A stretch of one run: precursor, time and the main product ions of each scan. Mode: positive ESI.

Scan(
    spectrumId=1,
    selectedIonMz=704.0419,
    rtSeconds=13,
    productMz=[305.0734,353.0915,362.0961,363.1004,365.1049,366.1085],
    height=[47,88,909,75,999,55]
)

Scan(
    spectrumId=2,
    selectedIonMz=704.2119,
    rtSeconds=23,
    productMz=[145.0493,163.0600,325.1137,353.0917,362.0960,365.1050,366.1086],
    height=[45,124,43,43,305,999,63]
)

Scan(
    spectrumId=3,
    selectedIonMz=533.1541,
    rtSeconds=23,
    productMz=[182.0329,191.0384,200.0435,261.0269,263.0592,272.0649,279.0392,281.0703,321.0473,344.0871,353.0915,362.0969,363.1008,381.0738],
    height=[254,423,275,87,186,486,147,244,155,136,437,999,93,60]
)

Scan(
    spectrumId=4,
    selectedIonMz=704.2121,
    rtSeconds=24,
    productMz=[145.0494,163.0601,325.1129,353.0917,362.0963,365.1049,366.1092],
    height=[43,120,46,51,320,999,67]
)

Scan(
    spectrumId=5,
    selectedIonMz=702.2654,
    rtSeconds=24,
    productMz=[145.0486,163.0598,272.0650,281.0691,325.1137,343.1212,353.0913,362.0963,363.0983,365.1047],
    height=[134,498,95,56,196,54,157,999,67,124]
)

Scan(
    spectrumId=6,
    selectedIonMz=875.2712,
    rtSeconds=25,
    productMz=[353.0911,362.0966,363.0979,533.1524],
    height=[40,999,73,120]
)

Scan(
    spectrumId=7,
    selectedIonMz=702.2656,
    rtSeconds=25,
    productMz=[145.0488,163.0599,272.0654,281.0705,325.1121,343.1210,353.0933,362.0962,363.0991,365.1060],
    height=[153,478,79,55,176,44,155,999,76,141]
)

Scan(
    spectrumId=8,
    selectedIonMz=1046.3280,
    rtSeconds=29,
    productMz=[163.0596,325.1141,343.1205,362.0967,363.1019,365.1054,533.1541,533.6539,534.1602],
    height=[55,48,44,999,115,167,407,171,44]
)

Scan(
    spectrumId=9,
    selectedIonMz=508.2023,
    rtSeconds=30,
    productMz=[103.0558,120.0802,121.0828,145.0472,149.0580,163.0592,166.0858,365.1091],
    height=[42,999,111,79,47,49,602,122]
)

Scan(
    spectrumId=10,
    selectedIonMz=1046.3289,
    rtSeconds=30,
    productMz=[163.0602,325.1137,362.0974,363.0975,365.1039,533.1550,533.6578,534.1537],
    height=[49,62,999,89,132,410,153,52]
)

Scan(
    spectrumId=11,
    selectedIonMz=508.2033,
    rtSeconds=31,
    productMz=[120.0801,121.0845,131.0505,149.0568,163.0584,166.0859,167.0894,365.1036],
    height=[999,60,53,43,52,612,110,151]
)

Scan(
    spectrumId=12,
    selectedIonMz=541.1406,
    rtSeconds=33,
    productMz=[97.0326,109.0293,127.0396,145.0481,163.0551,190.0235,234.9851,262.9893,271.0489,277.0001,278.0052,280.0504,289.0050,295.0149,297.0101,307.0079,319.0159,337.0219,353.0773,379.0305,397.0433,398.0599],
    height=[64,62,157,103,101,65,177,87,103,999,230,97,162,224,63,149,131,304,66,171,550,71]
)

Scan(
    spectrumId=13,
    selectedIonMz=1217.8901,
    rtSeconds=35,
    productMz=[325.1102,343.1268,360.1531,362.0964,363.1013,365.1040,366.1114,435.1301,533.1552,533.6580,534.1624,534.6534,704.2136,704.7170,705.2247,707.2100,876.2976],
    height=[68,44,64,999,61,185,45,46,828,416,175,72,104,101,66,63,56]
)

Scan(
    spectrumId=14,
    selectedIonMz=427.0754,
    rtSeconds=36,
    productMz=[110.9772,145.0143,161.0081,170.9950,177.0073,179.0209,189.0101,189.9599,195.0001,201.0072,203.0216,213.0050,214.0083,219.0233,261.0265,272.0602,279.0388,280.0404,281.0449,297.0535,321.0517,362.1104],
    height=[56,42,59,117,82,73,233,48,85,112,73,55,52,132,561,45,999,56,50,52,46,52]
)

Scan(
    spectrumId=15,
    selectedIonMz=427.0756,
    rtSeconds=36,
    productMz=[98.9748,124.9894,143.0018,152.0239,158.9979,170.9946,177.0059,185.0157,194.9924,195.0148,200.0448,201.0083,207.0171,213.0038,237.0312,255.0376,261.0289,262.0270,272.0722,279.0388,280.0469,321.0452],
    height=[143,70,131,58,131,187,172,90,142,87,63,126,97,92,149,57,651,99,63,999,95,85]
)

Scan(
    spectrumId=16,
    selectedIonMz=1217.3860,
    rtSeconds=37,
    productMz=[325.1226,326.1147,343.1196,360.1571,362.0956,363.0968,364.0901,365.1068,533.1537,533.6539,534.1559,704.2085,704.7083,707.2181,876.3078],
    height=[55,51,112,82,999,148,46,203,834,354,143,153,66,47,42]
)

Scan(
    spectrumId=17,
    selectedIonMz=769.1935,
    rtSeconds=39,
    productMz=[144.9852,202.0022,203.0147,262.0257,279.0349,297.0500,307.2376,321.0462,333.0776,362.7272,365.1004,367.0579,393.0668,427.0770,427.1302,428.0836,483.1007,484.1046,484.1606,603.1379,604.1403,622.0374],
    height=[56,70,56,124,441,60,55,520,63,71,115,69,113,478,68,180,999,235,65,424,64,290]
)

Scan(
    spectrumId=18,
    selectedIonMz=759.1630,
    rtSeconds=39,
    productMz=[261.0251,279.0390,321.0489,322.0561,365.1117,393.0631,393.1239,417.0468,418.0451,418.1540,419.0487,419.1097,435.0565,436.0573,437.0564,483.1017,484.1198,543.1207,603.1409,604.1441,605.1413,724.1766],
    height=[57,263,544,76,116,72,55,370,102,49,161,55,371,80,155,999,120,53,522,173,68,62]
)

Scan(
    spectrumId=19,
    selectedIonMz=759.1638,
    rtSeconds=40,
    productMz=[132.0739,261.0262,279.0393,321.0499,333.0512,365.1040,382.0554,393.0671,394.0756,417.0464,419.0534,435.0590,436.0650,437.0593,441.1013,483.1006,484.1027,486.1108,543.1219,603.1439,604.1425,759.1631],
    height=[44,381,408,581,48,97,68,134,52,234,58,412,53,162,103,999,111,52,93,469,101,78]
)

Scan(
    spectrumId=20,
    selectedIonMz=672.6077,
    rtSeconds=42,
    productMz=[182.0338,191.0454,200.0436,251.0579,254.0643,263.0474,272.0647,279.0374,281.0690,321.0494,324.0687,332.0855,344.0823,344.1667,353.0898,362.0967,363.0956,365.1043,381.0713,483.1170,595.5756,622.0272],
    height=[127,139,182,120,80,74,295,149,239,246,85,196,143,95,211,999,287,135,95,104,76,150]
)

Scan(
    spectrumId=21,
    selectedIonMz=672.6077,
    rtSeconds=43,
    productMz=[182.0295,191.0389,200.0449,212.0382,227.0535,261.0278,263.0581,272.0617,273.0722,279.0410,281.0744,297.0447,321.0457,344.0839,353.0905,358.9972,362.0964,365.1009,381.0647,463.1847,483.0871,622.0385],
    height=[110,437,330,82,77,149,372,585,129,253,300,100,138,310,607,78,999,74,104,80,75,94]
)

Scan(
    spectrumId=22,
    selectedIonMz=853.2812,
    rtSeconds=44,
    productMz=[145.0477,168.0663,204.0850,279.0389,355.9884,365.1076,366.0987,366.1387,368.9455,397.0430,399.0418,405.0243,406.0365,407.0342,455.4690,473.3122,478.0597,511.1641,512.1659,513.1762,574.5983,619.1042],
    height=[43,75,120,83,48,229,77,70,40,110,57,48,48,40,44,56,42,999,233,49,49,57]
)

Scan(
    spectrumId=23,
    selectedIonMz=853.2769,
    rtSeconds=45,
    productMz=[155.0646,168.0652,186.0759,204.0858,205.0877,365.1023,366.1426,373.9824,389.0406,451.0620,483.1009,488.3180,488.9615,511.1618,511.9647,512.1801,513.1359,553.8940,565.6513,578.0547,608.0876,622.0242],
    height=[48,113,100,222,58,183,94,47,67,42,43,50,62,999,44,97,48,42,46,49,43,83]
)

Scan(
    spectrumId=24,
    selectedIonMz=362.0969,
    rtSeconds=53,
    productMz=[97.0308,109.0236,145.0510,152.0215,158.9976,161.0270,170.0391,181.9296,182.0311,191.0395,201.0061,219.0172,242.0527,254.7231,261.0276,264.0642,271.9316,272.0716,279.0379,281.0656,325.0051,347.0927],
    height=[451,507,523,448,977,343,372,435,668,999,366,615,403,381,917,366,639,463,353,407,359,971]
)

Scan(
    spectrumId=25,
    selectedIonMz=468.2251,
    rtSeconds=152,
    productMz=[136.9218,149.0135,158.1520,173.0069,179.0458,181.0330,208.9803,247.0990,248.0939,249.0939,251.0783,278.9181,293.8816,302.3780,336.1852,337.2019,338.1796,367.0775,395.8827,399.0129,451.1657,468.2186],
    height=[92,70,152,57,60,57,55,999,75,193,55,57,67,68,621,86,155,58,78,54,68,60]
)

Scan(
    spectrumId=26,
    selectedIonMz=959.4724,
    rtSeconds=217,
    productMz=[183.1483,189.1226,211.1435,286.1759,287.1795,385.2456,858.4000,858.9008],
    height=[172,62,251,999,243,56,75,87]
)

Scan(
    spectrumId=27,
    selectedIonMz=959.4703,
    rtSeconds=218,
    productMz=[143.1169,183.1497,184.1530,189.1248,211.1443,286.1759,287.1792,858.4050,858.9120],
    height=[40,270,51,152,212,999,125,58,49]
)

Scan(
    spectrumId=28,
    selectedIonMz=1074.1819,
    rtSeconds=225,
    productMz=[183.1506,211.1459,286.1756,287.1753,775.6802,845.7374,896.3928,940.1021,940.4313,979.1213],
    height=[91,79,999,94,42,53,42,54,51,91]
)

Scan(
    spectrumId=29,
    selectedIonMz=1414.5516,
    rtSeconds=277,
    productMz=[183.1488,185.1649,211.1427,213.1593,226.1197,310.2129,311.2150,354.1758,395.3015,423.2961,453.2473,552.3184,553.3214,862.4792,893.5261,1143.6538,1144.6536,1309.2316,1361.2612,1361.5206,1361.7607,1414.5493],
    height=[561,276,592,641,316,999,211,427,151,381,453,365,185,219,147,153,125,123,220,241,154,440]
)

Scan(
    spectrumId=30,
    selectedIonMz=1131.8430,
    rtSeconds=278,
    productMz=[169.1360,183.1490,185.1644,197.1266,211.1443,213.1583,230.1140,280.1658,298.1765,310.2129,395.3026,408.2245,423.2966,426.2355,448.2302,453.2490,470.2727,552.3165,572.3302,572.8307,784.9460,862.4783],
    height=[596,799,463,396,999,831,351,816,323,853,323,367,338,338,374,445,316,674,389,583,317,475]
)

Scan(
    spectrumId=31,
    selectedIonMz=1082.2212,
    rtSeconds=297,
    productMz=[115.0873,136.0750,183.1476,197.1282,198.1243,211.1425,226.1191,245.1295,268.1642,298.1702,318.1400,339.2037,340.1599,408.2645,411.2390,422.2395,436.2531,452.2801,453.2498,473.2376,511.2899,1059.6178],
    height=[230,231,386,175,191,518,999,185,211,157,149,161,156,187,162,160,287,162,162,202,166,154]
)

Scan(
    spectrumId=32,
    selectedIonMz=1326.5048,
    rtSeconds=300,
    productMz=[136.0748,169.1325,183.1478,198.1245,211.1435,226.1184,226.1540,245.1280,268.1619,282.1800,323.1713,324.2303,340.1652,367.2332,410.2380,436.2563,437.2536,453.2434,473.2404,480.3172,566.3253,624.3703],
    height=[185,195,742,219,689,999,166,169,496,181,207,207,179,371,393,541,260,190,189,180,296,202]
)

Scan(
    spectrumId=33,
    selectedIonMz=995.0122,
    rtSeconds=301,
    productMz=[169.1323,183.1478,198.1245,211.1437,217.1333,226.1181,226.1520,227.1202,245.1275,261.1196,268.1642,282.1817,323.1707,327.1635,339.2043,354.1776,410.2369,436.2564,453.2420,511.2882,624.3716,716.3578],
    height=[161,426,272,490,130,999,123,153,143,132,129,148,162,130,124,196,144,195,196,138,138,132]
)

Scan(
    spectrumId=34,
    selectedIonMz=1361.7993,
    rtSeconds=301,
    productMz=[169.0959,183.1510,198.1258,226.1180,226.1549,227.1201,261.1188,282.1790,294.1796,309.1555,323.1724,356.1913,410.2346,436.2509,437.2565,454.2558,465.2044,480.3253,511.2868,624.3721,1059.5962,1143.6320],
    height=[139,346,269,999,135,215,135,143,138,180,229,160,143,449,287,148,144,221,199,222,181,167]
)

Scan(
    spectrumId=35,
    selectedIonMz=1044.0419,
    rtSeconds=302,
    productMz=[136.0746,169.0983,169.1298,183.1482,197.1255,198.1228,199.1080,211.1425,226.1179,226.1538,227.1200,233.1296,282.1777,354.1745,367.2319,396.2255,408.2625,436.2527,470.2394,487.2719,624.3724,716.3489],
    height=[180,140,155,518,179,175,138,587,999,167,211,190,146,241,169,160,175,286,201,149,155,147]
)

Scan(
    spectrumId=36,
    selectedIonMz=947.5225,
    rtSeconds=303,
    productMz=[115.0873,129.1010,136.0761,169.1324,183.1484,198.1224,211.1439,212.1447,217.1343,226.1171,226.1510,227.1189,245.1292,268.1650,323.1652,327.1671,339.2028,340.1594,354.1753,436.2512,578.2919,598.3018],
    height=[192,172,154,197,587,184,400,155,158,999,158,183,160,176,138,121,180,128,182,201,161,130]
)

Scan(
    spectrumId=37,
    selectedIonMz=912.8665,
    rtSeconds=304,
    productMz=[110.0720,115.0865,169.1328,183.1487,198.1232,211.1429,226.1184,226.1533,245.1253,323.1745,327.1636,354.1761,436.2513,453.2439,470.2422,507.2210,511.2861,555.3201,583.3377,611.8682,624.3640,697.3716],
    height=[164,136,139,459,205,452,999,183,140,271,178,271,209,138,203,175,155,125,138,129,232,165]
)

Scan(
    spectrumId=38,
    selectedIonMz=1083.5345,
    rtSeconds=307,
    productMz=[159.0921,169.0964,169.1326,183.1472,197.1265,198.1223,211.1420,226.1182,226.1548,227.1220,245.1362,323.1701,327.1671,354.1749,436.2509,437.2600,511.2891,578.2990,624.3683,716.3561,729.4105,1083.5389],
    height=[194,185,207,409,153,409,491,999,209,202,156,245,204,165,377,183,177,209,235,236,183,154]
)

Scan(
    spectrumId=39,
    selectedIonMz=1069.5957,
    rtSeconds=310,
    productMz=[101.0693,183.1490,198.1229,211.1434,226.1189,226.1513,309.1580,323.1712,327.1672,339.2018,354.1780,436.2513,453.2466,511.2855,598.3038,624.3677,640.3831,640.8881,729.3988,754.4397,893.9916,1059.6287],
    height=[185,839,338,568,999,255,248,489,233,240,312,381,259,238,264,356,370,283,167,174,171,171]
)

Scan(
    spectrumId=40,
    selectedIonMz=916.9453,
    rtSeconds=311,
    productMz=[183.1487,198.1234,211.1428,217.1339,226.1192,226.1520,243.1104,245.1283,252.1086,309.1545,323.1721,327.1687,354.1774,422.2354,436.2610,453.2434,509.3070,552.3160,615.3568,624.3749,697.3723,862.4837],
    height=[473,223,466,168,999,138,137,150,130,165,134,153,266,142,195,176,148,146,134,186,194,167]
)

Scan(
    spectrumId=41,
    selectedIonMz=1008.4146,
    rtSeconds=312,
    productMz=[115.0860,169.1328,183.1479,198.1234,211.1427,226.1198,227.1220,233.1301,268.1666,280.1606,323.1741,324.2312,327.1651,340.1626,410.2389,436.2566,448.2378,453.2445,465.2169,470.2397,480.3102,697.3618],
    height=[164,182,351,212,464,999,117,140,213,129,325,197,153,169,125,152,145,172,196,125,118,137]
)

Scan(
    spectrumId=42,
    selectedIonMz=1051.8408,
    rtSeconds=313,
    productMz=[115.0874,155.1171,169.1311,183.1490,197.1275,198.1234,203.1201,211.1429,226.1180,257.1256,323.1685,327.1667,354.1816,436.2567,437.2603,453.2471,511.2871,598.3024,624.3749,697.3724,862.4701,905.4958],
    height=[223,246,282,614,328,272,416,396,999,259,289,235,188,357,186,241,192,259,235,265,167,158]
)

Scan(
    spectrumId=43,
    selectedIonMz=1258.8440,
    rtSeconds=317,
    productMz=[169.1329,183.1476,198.1232,211.1462,226.1178,226.1547,227.1228,268.1669,323.1731,354.1792,408.2551,410.2456,436.2580,453.2409,480.3137,511.2873,636.3065,677.3963,776.4567,1059.6295,1143.6744,1144.6443],
    height=[199,438,193,464,999,186,175,285,246,190,251,353,585,247,288,176,296,205,196,218,259,219]
)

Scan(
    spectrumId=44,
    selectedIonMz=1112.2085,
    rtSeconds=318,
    productMz=[169.1002,169.1355,183.1498,198.1237,207.1123,211.1446,226.1195,227.1179,268.1665,323.1702,327.1699,340.1622,354.1833,408.2481,410.2381,436.2527,453.2435,480.3191,549.3259,566.3144,624.3693,911.4997],
    height=[154,201,528,297,183,578,999,273,256,419,194,212,252,176,314,360,247,220,205,176,206,185]
)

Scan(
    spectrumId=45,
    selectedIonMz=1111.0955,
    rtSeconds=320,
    productMz=[115.0871,183.1494,198.1225,211.1427,226.1176,268.1640,282.1788,323.1703,327.1670,354.1798,367.2343,410.2392,436.2551,453.2461,473.2379,480.3167,511.2910,578.2930,588.2850,598.3000,776.4682,911.4949],
    height=[186,594,322,539,999,301,202,280,149,280,225,280,229,181,167,203,211,163,184,179,161,281]
)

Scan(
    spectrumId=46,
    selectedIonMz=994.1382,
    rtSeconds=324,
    productMz=[101.0699,129.1082,169.0964,183.1473,184.1533,197.1248,198.1232,211.1438,226.1167,227.1039,268.1670,309.1511,316.1980,323.1721,340.1625,436.2548,470.2673,473.2401,598.3076,624.3607,677.3857,697.3660],
    height=[139,154,223,206,159,287,216,502,999,187,143,176,153,184,221,334,139,145,263,289,159,174]
)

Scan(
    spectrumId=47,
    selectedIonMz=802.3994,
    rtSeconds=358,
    productMz=[122.0575,134.0566,140.0700,152.0715,170.0778,188.0905,220.0356,294.0782,295.0738,321.0569,337.2744,338.2751,478.2886,538.2925,539.2940,556.3054,557.3153,558.2949,586.3218,604.3249,640.3461,766.3699],
    height=[222,104,136,245,85,107,213,162,102,90,999,176,153,374,93,873,129,87,102,121,79,94]
)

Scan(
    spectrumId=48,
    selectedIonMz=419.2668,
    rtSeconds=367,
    productMz=[211.0995,229.1109,247.1218,265.1320,266.1385,283.1443],
    height=[80,177,595,999,91,147]
)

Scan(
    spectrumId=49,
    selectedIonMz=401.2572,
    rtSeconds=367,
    productMz=[211.0622,211.0982,229.1111,247.1212,248.1290,249.1537,265.1313,266.1369,283.1393,393.9723],
    height=[56,108,272,718,46,49,999,49,126,46]
)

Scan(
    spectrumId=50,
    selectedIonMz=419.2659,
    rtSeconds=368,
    productMz=[211.1009,229.1112,247.1208,265.1321,266.1351,283.1401,401.2536,402.2625],
    height=[119,222,433,999,89,140,45,49]
)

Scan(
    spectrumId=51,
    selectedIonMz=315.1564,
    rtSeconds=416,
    productMz=[239.1318,257.1436,271.0988,275.1526,276.1568,293.1633,294.1671,311.1698],
    height=[157,151,43,999,103,368,53,60]
)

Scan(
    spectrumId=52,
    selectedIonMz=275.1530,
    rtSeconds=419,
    productMz=[84.9564,124.9907,129.0269,145.9703,146.9911,148.0881,149.0286,149.0670,175.0611,203.1330,204.1012,219.0885,226.1624,233.1046,239.1295,240.1396,241.1634,252.8754,257.1429,258.1468,259.1722,275.1531],
    height=[16,18,17,16,18,32,21,24,29,15,16,21,16,17,177,45,19,16,289,26,16,999]
)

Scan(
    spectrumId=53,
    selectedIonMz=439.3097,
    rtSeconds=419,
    productMz=[239.1333,240.1375,257.1432,275.1523,276.1546,293.1654,294.1673,311.1762],
    height=[129,74,245,999,112,475,73,81]
)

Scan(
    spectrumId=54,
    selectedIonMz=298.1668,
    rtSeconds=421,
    productMz=[93.0697,97.1022,109.0996,119.0840,120.0667,134.9984,161.0972,165.1353,183.0653,199.0331,212.8628,230.8655,239.1325,240.0758,240.1321,257.1414,258.1624,275.1525,276.1527,277.1491,277.1836,293.1604],
    height=[71,75,51,82,73,51,57,48,49,51,52,62,238,76,49,279,62,999,348,52,246,606]
)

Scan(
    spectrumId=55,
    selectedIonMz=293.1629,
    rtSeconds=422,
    productMz=[101.9404,197.0807,239.1336,257.1399,257.1885,275.1531,275.3459,276.1597,293.1634],
    height=[47,61,175,435,42,999,56,62,373]
)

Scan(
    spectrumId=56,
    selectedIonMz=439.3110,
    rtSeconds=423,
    productMz=[131.0418,140.9979,163.0206,175.9795,200.9692,201.1785,239.1326,257.1445,266.2823,270.1032,275.1532,276.1580,281.0444,293.1653,327.9362,355.1887,374.1338],
    height=[61,42,42,44,43,42,92,257,52,44,999,202,57,551,45,43,47]
)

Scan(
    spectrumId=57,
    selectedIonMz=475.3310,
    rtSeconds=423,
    productMz=[239.1307,257.1444,258.1540,275.1526,276.1567,282.7349,293.1627,294.1709,311.1699,332.1516,457.3190],
    height=[154,278,72,999,155,43,399,40,76,42,44]
)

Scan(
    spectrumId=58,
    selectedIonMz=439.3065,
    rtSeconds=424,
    productMz=[96.9217,174.8837,219.1860,239.1304,245.8519,257.1422,258.1359,269.0410,275.1539,276.1550,277.1547,293.1619,294.1779,311.1741,319.9556,325.1708,359.0594,383.8239,413.0562,437.0990,437.1851],
    height=[41,42,42,381,43,402,51,50,999,69,50,520,60,68,56,40,43,46,43,41,83]
)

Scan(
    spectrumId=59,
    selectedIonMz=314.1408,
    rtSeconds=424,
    productMz=[95.0863,106.0422,140.0147,145.0981,149.0582,158.0092,195.1156,204.9852,219.1660,239.1307,253.0885,255.1058,257.1435,275.1546,276.1573,277.1507,277.1833,279.1459,291.1279,293.1649,309.1353,311.1451],
    height=[58,63,64,68,149,52,53,89,57,315,68,79,265,999,251,64,73,63,58,403,54,61]
)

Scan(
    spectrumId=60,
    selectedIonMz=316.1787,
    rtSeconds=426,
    productMz=[82.9801,97.1100,149.0540,163.0949,165.0108,174.1355,177.0429,179.0549,212.8862,215.9682,226.8314,233.0741,239.1290,257.1405,258.1452,259.0977,270.7206,274.1112,275.1529,276.1579,283.0525,293.1622],
    height=[65,69,48,63,51,66,67,60,52,63,62,56,108,295,87,55,77,49,999,142,65,337]
)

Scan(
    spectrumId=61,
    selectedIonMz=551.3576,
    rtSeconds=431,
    productMz=[184.9755,214.8518,233.0083,234.1026,240.9829,266.9144,283.1569,293.1728,301.1617,302.1769,303.1839,308.9634,318.9331,331.0750,350.9409,352.2163,369.2230,433.1520,461.0269,465.2480,489.2073,551.3567],
    height=[57,65,56,74,80,58,165,70,55,57,94,58,76,73,70,63,56,66,69,64,55,999]
)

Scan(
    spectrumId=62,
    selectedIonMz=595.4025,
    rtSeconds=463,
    productMz=[317.1785,318.1828,335.1896,336.1931],
    height=[732,173,999,189]
)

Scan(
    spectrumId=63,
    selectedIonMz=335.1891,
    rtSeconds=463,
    productMz=[140.9868,151.0247,152.9944,153.9934,154.9619,165.0181,167.0018,167.0318,170.9937,174.9878,181.0186,182.9912,187.9946,189.0076,191.0362,225.0402,238.0586,297.1410,317.1788,318.1820,333.1476,335.1893],
    height=[126,81,162,93,86,104,108,132,106,105,112,143,95,131,85,183,104,100,999,197,130,823]
)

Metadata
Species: Homo sapiens
MS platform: maXis
Clinical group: healthy
Material: breast milk
Extract: methanol-water (4:1)
Method: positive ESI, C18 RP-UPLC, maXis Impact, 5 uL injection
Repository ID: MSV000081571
